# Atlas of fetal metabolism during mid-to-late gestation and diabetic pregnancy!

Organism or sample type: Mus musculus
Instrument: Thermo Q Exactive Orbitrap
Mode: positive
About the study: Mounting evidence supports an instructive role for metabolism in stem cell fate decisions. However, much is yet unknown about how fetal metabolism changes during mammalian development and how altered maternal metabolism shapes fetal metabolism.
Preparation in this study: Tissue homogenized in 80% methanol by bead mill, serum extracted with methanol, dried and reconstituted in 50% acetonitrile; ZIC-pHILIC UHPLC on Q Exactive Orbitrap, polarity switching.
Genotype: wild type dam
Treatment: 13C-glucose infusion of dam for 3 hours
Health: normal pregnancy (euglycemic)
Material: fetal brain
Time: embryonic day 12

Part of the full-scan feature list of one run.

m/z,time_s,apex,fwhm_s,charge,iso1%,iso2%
234.9221,1194,9.9e3,32,-,-,-
200.9350,1194,6.9e3,28,-,-,-
406.8505,1194,5.6e3,18,-,-,-
278.9116,1194,5.4e3,25,-,-,-
322.9016,1194,5.2e3,14,-,-,-
406.8010,1194,4.4e3,14,-,-,-
450.8398,1194,4.4e3,14,-,-,-
266.9064,1194,4.3e3,18,-,-,-
153.0504,1194,4.2e3,53,-,-,-
209.0685,1198,7.1e4,80,1,9,7
202.9175,1198,2.8e4,35,-,-,-
178.9027,1198,2.1e4,39,-,-,-
289.9332,1198,1.9e4,39,-,-,-
211.9568,1198,1.3e4,45,-,-,-
219.9290,1198,1.3e4,32,-,-,-
158.9217,1198,9.8e3,39,-,-,-
290.9171,1198,9.7e3,32,-,-,-
180.9038,1198,9.6e3,32,-,-,-
222.9168,1198,9.3e3,28,-,-,-
454.8117,1198,8.9e3,25,-,-,-
312.8908,1198,8.2e3,46,-,-,-
228.0062,1198,7.4e3,28,-,-,-
300.8935,1198,4.8e3,14,-,-,-
152.9234,1198,4.7e3,18,-,-,-
271.2260,1198,4.3e3,28,-,-,-
184.9197,1201,5.3e4,32,-,-,-
212.0590,1201,4.4e4,18,-,-,-
136.9460,1201,1.9e4,46,-,-,-
356.8888,1201,1.4e4,46,-,-,-
312.8992,1201,1.1e4,35,-,-,-
242.9098,1201,1.1e4,39,-,-,-
367.9103,1201,1.1e4,49,-,-,-
204.9152,1201,7.1e3,39,-,-,-
313.9328,1201,5.2e3,21,-,-,-
356.0143,1201,5.0e3,18,-,-,-
228.9096,1201,4.6e3,21,-,-,-
143.0701,1201,3.9e3,18,-,-,-
218.8953,1205,2.5e4,49,-,-,-
250.8910,1205,1.3e4,42,-,-,-
434.8664,1205,1.3e4,42,-,-,-
390.8763,1205,1.1e4,49,-,-,-
378.8724,1205,1.1e4,88,-,-,-
284.8665,1205,9.7e3,49,-,-,-
218.0418,1205,5.9e3,46,-,-,-
308.8812,1205,5.5e3,25,-,-,-
300.2011,1205,4.3e3,81,-,-,-
290.9091,1205,4.2e3,21,-,-,-
169.0856,1205,3.8e3,28,-,-,-
185.1535,1208,4.1e3,49,-,-,-
212.1778,1212,5.9e4,18,-,-,-
438.8381,1212,9.8e3,91,-,-,-
212.1384,1219,1.3e4,67,-,-,-
240.0475,1219,8.0e3,171,-,-,-
184.9610,1219,7.1e3,164,-,-,-
321.9120,1219,5.6e3,164,-,-,-
180.9638,1219,5.4e3,157,-,-,-
445.1636,1219,5.2e3,91,-,-,-
216.1227,1219,4.1e3,46,-,-,-
174.1486,1219,3.9e3,46,-,-,-
187.1074,1219,3.5e3,25,-,-,-
212.0584,1222,4.4e4,24,-,-,-
168.9458,1222,4.2e4,174,-,-,-
164.9298,1222,1.1e4,164,-,-,-
262.9374,1222,6.7e3,154,-,-,-
198.9614,1222,6.6e3,153,-,-,-
128.0705,1222,5.7e3,216,-,-,-
161.0499,1222,4.4e3,84,-,-,-
358.8872,1222,4.0e3,35,-,-,-
175.1075,1222,3.8e3,42,-,-,-
212.1278,1226,5.4e4,98,-,-,-
212.1740,1226,4.9e4,17,-,-,-
221.0167,1226,8.1e3,164,-,-,-
128.1069,1226,6.1e3,220,-,-,-
206.1021,1226,4.7e3,171,-,-,-
144.0427,1229,6.8e3,199,-,-,-
292.9073,1229,5.2e3,153,-,-,-
274.9355,1229,4.7e3,105,-,-,-
164.1280,1229,4.5e3,28,-,-,-
284.2940,1229,4.1e3,17,-,-,-
204.1593,1229,3.8e3,49,-,-,-
422.8630,1233,9.8e3,181,-,-,-
148.0965,1233,7.1e3,226,-,-,-
104.0990,1233,4.3e3,52,-,-,-
297.9593,1236,2.9e4,184,-,-,-
374.9023,1236,2.7e4,177,-,-,-
142.9479,1236,2.0e4,174,-,-,-
218.9481,1236,1.9e4,160,-,-,-
120.0236,1236,1.7e4,216,-,-,-
362.8968,1236,1.0e4,160,-,-,-
84.0813,1236,4.9e3,171,-,-,-
212.1235,1240,1.2e4,59,-,-,-
234.9174,1240,9.3e3,167,-,-,-
104.0429,1240,4.4e3,60,-,-,-
179.0102,1240,3.7e3,35,-,-,-
212.0167,1243,1.2e4,42,-,-,-
156.0024,1243,1.0e4,161,-,-,-
206.9434,1243,7.4e3,160,-,-,-
253.1467,1243,3.9e3,21,-,-,-
296.9252,1247,2.4e4,170,-,-,-
140.9713,1247,2.1e4,167,-,-,-
212.0535,1247,1.7e4,130,-,-,-
212.1144,1247,1.4e4,63,-,-,-
296.9171,1247,5.6e3,81,-,-,-
250.9327,1247,4.6e3,109,-,-,-
244.9327,1247,4.2e3,31,-,-,-
219.9824,1250,3.1e4,168,-,-,-
150.0759,1250,5.7e3,212,-,-,-
524.8560,1250,4.4e3,46,-,-,-
375.9015,1250,4.2e3,35,-,-,-
281.9700,1250,3.5e3,49,-,-,-
212.0105,1254,4.9e4,49,-,-,-
162.0703,1254,1.4e4,216,-,-,-
196.9666,1254,1.1e4,160,-,-,-
359.9210,1254,9.2e3,157,-,-,-
102.0132,1254,8.1e3,216,-,-,-
406.8864,1254,8.1e3,157,-,-,-
538.8381,1254,6.7e3,143,-,-,-
288.1950,1254,4.3e3,67,-,-,-
192.1671,1254,3.9e3,35,-,-,-
226.0970,1254,3.8e3,17,-,-,-
245.0194,1257,5.9e3,161,-,-,-
240.9180,1261,4.3e3,46,-,-,-
212.1030,1264,4.5e4,212,-,-,-
212.0733,1264,1.5e4,39,-,-,-
212.1175,1264,1.2e4,91,-,-,-
437.9237,1264,6.8e3,146,-,-,-
106.9717,1264,6.4e3,167,-,-,-
165.0703,1264,6.1e3,167,-,-,-
223.9538,1264,5.6e3,140,-,-,-
379.8985,1264,4.9e3,101,-,-,-
340.9148,1268,1.8e4,167,-,-,-
384.9044,1268,9.3e3,160,-,-,-
199.0140,1268,5.1e3,143,-,-,-
251.9929,1268,4.7e3,122,-,-,-
298.9588,1268,4.4e3,45,-,-,-
171.1202,1268,4.4e3,59,-,-,-
212.0627,1271,4.6e4,42,-,-,-
218.9838,1271,5.5e3,146,-,-,-
419.8916,1271,5.3e3,153,-,-,-
145.0186,1275,2.4e4,387,-,-,-
458.8844,1275,6.4e3,153,-,-,-
219.9708,1275,5.6e3,150,-,-,-
316.9903,1275,5.2e3,140,-,-,-
355.9453,1275,3.7e3,35,-,-,-
228.9503,1278,8.6e3,164,-,-,-
203.0061,1278,6.5e3,157,-,-,-
298.9211,1278,3.7e3,31,-,-,-
212.1259,1285,4.6e4,18,-,-,-
118.0524,1285,6.6e3,195,-,-,-
223.9795,1285,4.5e3,147,-,-,-
212.0132,1289,6.3e4,122,-,-,-
212.0594,1289,5.9e4,53,-,-,-
195.9826,1289,3.4e4,164,-,-,-
274.9932,1289,3.0e4,177,-,-,-
124.0968,1289,2.8e4,844,-,-,-
180.0441,1289,2.8e4,215,-,-,-
294.0245,1289,8.8e3,157,-,-,-
352.9366,1289,6.6e3,136,-,-,-
335.9059,1289,4.6e3,101,-,-,-
471.8819,1289,4.5e3,108,-,-,-
423.1816,1289,4.2e3,112,-,-,-
198.0007,1292,3.3e4,171,-,-,-
251.9775,1292,2.3e4,181,-,-,-
124.0411,1292,9.8e3,181,-,-,-
164.0915,1292,7.4e3,220,-,-,-
155.9899,1292,7.3e3,171,-,-,-
222.9459,1292,7.2e3,164,-,-,-
223.0500,1292,6.2e3,188,-,-,-
280.9830,1292,6.1e3,140,-,-,-
171.0887,1292,5.6e3,53,-,-,-
100.0246,1292,5.1e3,164,-,-,-
382.1992,1292,4.9e3,115,-,-,-
284.2940,1292,4.6e3,84,-,-,-
194.0981,1292,4.5e3,21,-,-,-
440.8738,1292,4.1e3,38,-,-,-
161.9985,1292,4.1e3,66,-,-,-
172.1095,1292,3.9e3,60,-,-,-
338.8936,1292,3.8e3,49,-,-,-
216.0475,1296,1.3e4,168,-,-,-
300.9223,1296,1.3e4,164,-,-,-
282.9723,1296,1.3e4,170,-,-,-
275.9774,1296,5.7e3,143,-,-,-
212.0680,1296,5.2e3,24,-,-,-
263.9600,1296,4.0e3,49,-,-,-
403.9367,1299,9.6e3,143,-,-,-
226.0970,1299,3.8e3,76,-,-,-
239.1484,1299,3.6e3,21,-,-,-
233.9672,1303,2.0e4,170,-,-,-
142.0053,1303,2.0e4,167,-,-,-
118.0056,1303,5.5e3,157,-,-,-
415.9148,1303,4.5e3,87,-,-,-
260.9425,1303,4.3e3,49,-,-,-
169.0856,1303,4.1e3,84,-,-,-
445.0540,1303,4.0e3,31,-,-,-
257.9667,1306,6.8e3,157,-,-,-
278.9273,1306,4.7e3,136,-,-,-
282.9244,1310,5.5e3,140,-,-,-
80.0251,1310,4.5e3,94,-,-,-
342.2011,1310,4.0e3,38,-,-,-
212.1289,1313,5.6e4,63,-,-,-
